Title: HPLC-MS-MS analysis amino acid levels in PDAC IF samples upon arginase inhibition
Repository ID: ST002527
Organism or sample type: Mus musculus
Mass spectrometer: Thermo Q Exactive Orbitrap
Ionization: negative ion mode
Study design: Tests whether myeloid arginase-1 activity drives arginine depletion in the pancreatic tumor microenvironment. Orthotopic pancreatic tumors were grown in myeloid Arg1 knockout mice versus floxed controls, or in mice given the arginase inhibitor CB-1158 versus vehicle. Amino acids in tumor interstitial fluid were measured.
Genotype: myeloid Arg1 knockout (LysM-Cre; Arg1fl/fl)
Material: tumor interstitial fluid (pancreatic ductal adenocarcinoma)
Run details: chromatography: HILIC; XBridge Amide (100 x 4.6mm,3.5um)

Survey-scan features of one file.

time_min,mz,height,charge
10.31,428.069,7.7e4,-
10.31,267.091,4.9e4,-
10.31,458.967,2.9e4,-
10.33,141.369,4.7e5,-
10.33,406.086,9.0e4,-
10.33,208.135,5.6e4,-
10.33,75.028,2.4e4,-
10.36,265.075,5.7e5,-
10.36,143.991,4.5e5,-
10.36,140.669,3.4e5,-
10.36,120.017,2.3e5,-
10.36,323.045,1.7e5,-
10.36,180.038,1.6e5,-
10.36,222.030,1.5e5,-
10.36,197.049,1.1e5,-
10.36,319.992,8.8e4,-
10.36,215.015,8.7e4,-
10.36,207.051,7.9e4,-
10.36,281.052,7.7e4,-
10.36,181.072,7.4e4,-
10.36,125.043,5.4e4,-
10.36,197.093,5.2e4,-
10.36,137.028,4.8e4,-
10.36,76.970,4.1e4,-
10.36,346.066,3.8e4,-
10.36,126.031,3.4e4,-
10.36,257.015,3.0e4,-
10.38,196.994,3.6e5,-
10.38,233.030,1.1e5,-
10.38,60.020,4.0e4,-
10.38,159.992,3.6e4,-
10.38,344.958,2.3e4,-
10.41,163.074,3.0e5,-
10.41,154.062,3.0e5,-
10.41,146.966,2.1e5,-
10.41,174.002,1.2e5,-
10.41,145.061,6.6e4,-
10.41,444.042,3.6e4,-
10.41,108.042,3.6e4,-
10.41,139.023,3.4e4,-
10.41,274.141,2.7e4,-
10.41,133.992,2.5e4,-
10.41,156.938,2.4e4,-
10.43,129.019,6.7e5,-
10.43,83.025,5.3e5,-
10.43,158.912,2.1e5,-
10.43,324.083,2.0e5,1
10.43,119.947,1.6e5,-
10.43,215.033,1.6e5,-
10.43,135.030,1.5e5,-
10.43,237.989,1.5e5,-
10.43,293.028,1.2e5,-
10.43,190.036,1.1e5,-
10.43,104.035,8.9e4,-
10.43,175.025,7.7e4,-
10.43,227.059,7.2e4,-
10.43,123.061,6.4e4,-
10.43,146.983,5.9e4,-
10.43,122.025,5.8e4,-
10.43,121.944,5.3e4,-
10.43,217.030,5.2e4,-
10.43,197.970,5.0e4,-
10.43,183.007,4.9e4,-
10.43,124.008,4.5e4,-
10.43,155.046,4.4e4,-
10.43,241.031,3.5e4,-
10.43,112.988,2.9e4,-
10.43,247.031,2.6e4,-
10.43,128.053,2.3e4,-
10.45,173.004,3.7e5,-
10.45,173.009,2.8e5,1
10.45,130.957,1.6e5,-
10.45,226.012,9.7e4,-
10.45,165.041,9.1e4,-
10.45,295.025,4.8e4,-
10.45,142.016,4.8e4,-
10.45,131.046,2.7e4,-
10.45,228.009,2.4e4,-
10.45,119.039,2.2e4,-
10.45,418.018,2.1e4,-
10.48,208.986,3.8e5,-
10.48,120.038,1.6e5,-
10.48,175.001,1.4e5,-
10.48,140.999,1.4e5,-
10.48,99.009,1.2e5,-
10.48,210.983,1.2e5,-
10.48,198.990,4.7e4,-
10.48,137.025,3.4e4,-
10.48,236.953,2.5e4,-
10.48,241.217,2.4e4,-
10.50,78.959,5.5e5,-
10.50,132.953,1.5e5,-
10.50,167.878,7.5e4,-
10.50,156.984,6.0e4,-
10.50,232.925,5.0e4,-
10.50,212.927,4.8e4,-
10.50,223.997,4.3e4,-
10.50,114.936,4.2e4,-
10.50,158.939,4.0e4,-
10.50,134.949,3.9e4,-
10.50,259.971,3.9e4,-
10.50,125.900,3.2e4,-
10.50,116.935,2.9e4,-
10.50,236.005,2.6e4,-
10.50,281.031,2.4e4,-
10.50,74.962,2.3e4,-
10.53,160.911,2.3e5,-
10.53,169.878,6.0e4,-
10.53,133.008,4.0e4,-
10.53,96.966,2.5e4,-
10.55,89.048,5.4e4,-
10.55,124.999,4.2e4,-
10.58,89.417,2.4e4,-
10.58,88.635,2.4e4,-
10.60,74.025,7.5e5,-
10.60,98.972,4.6e5,-
10.60,140.017,3.0e4,-
10.60,96.973,2.2e4,-
10.60,242.091,2.1e4,-
10.63,171.007,6.0e4,-
10.63,217.989,3.7e4,-
10.63,127.999,3.0e4,-
10.63,119.039,2.3e4,-
10.65,323.078,6.6e4,-
10.65,133.009,6.3e4,-
10.65,169.047,5.2e4,-
10.65,140.006,3.3e4,-
10.65,125.900,3.1e4,-
10.67,89.015,3.8e4,-
10.67,188.020,2.9e4,-
10.73,116.973,6.5e5,-
10.73,115.004,4.2e5,-
10.73,92.928,1.4e5,-
10.73,198.909,9.0e4,-
10.73,340.057,7.1e4,-
10.73,346.056,4.7e4,-
10.73,398.825,2.2e4,-
10.75,74.025,7.7e5,-
10.75,243.083,2.2e5,-
10.75,105.046,9.7e4,-
10.75,94.925,8.1e4,-
10.75,133.010,6.5e4,-
10.75,132.972,2.5e4,-
10.75,136.101,2.2e4,-
10.78,112.052,7.1e5,-
10.78,220.033,4.0e4,-
10.78,141.801,3.2e4,-
10.78,136.863,2.3e4,-
10.78,88.635,2.1e4,-
10.78,141.004,2.0e4,-
10.83,115.004,4.6e5,-
10.83,122.985,7.2e4,-
10.83,199.001,4.5e4,-
10.83,425.146,3.3e4,-
10.83,242.093,2.2e4,-
10.85,96.973,2.2e4,-
10.90,112.052,6.7e5,-
10.90,78.959,4.4e5,-
10.90,132.030,1.4e5,-
10.90,146.046,8.6e4,-
10.90,174.947,8.2e4,-
10.90,140.018,2.7e4,-
10.90,88.937,2.6e4,-
10.90,119.039,2.3e4,-
10.92,121.030,5.5e5,-
10.92,218.035,1.2e5,-
10.92,194.947,1.0e5,-
10.92,280.036,8.0e4,-
10.92,229.012,6.5e4,-
10.92,133.010,6.3e4,-
10.92,88.936,4.7e4,-
10.92,244.084,4.1e4,-
10.92,356.104,4.1e4,-
10.92,116.007,3.2e4,-
10.92,136.101,2.8e4,-
10.92,332.059,2.4e4,-
10.95,228.064,7.1e4,-
10.95,133.009,6.2e4,-
10.95,89.034,4.0e4,-
10.97,132.954,3.5e4,-
11.00,142.999,3.0e5,-
11.00,133.019,5.7e4,-
11.02,132.974,2.3e4,-
11.02,121.014,2.2e4,-
11.05,89.113,5.3e4,-
11.05,133.175,2.1e4,-
11.07,141.063,5.6e4,-
11.10,111.009,8.7e4,-
11.10,135.895,3.1e4,-
11.12,103.040,7.3e5,-
11.12,112.052,6.4e5,-
11.12,133.010,5.7e4,-
11.15,141.012,9.3e4,-
11.15,137.024,3.2e4,-
11.15,125.900,3.1e4,-
11.15,140.986,2.3e4,-
11.18,254.015,4.7e4,-
11.18,132.955,3.3e4,-
11.18,60.020,3.1e4,-
11.20,89.015,4.6e4,-
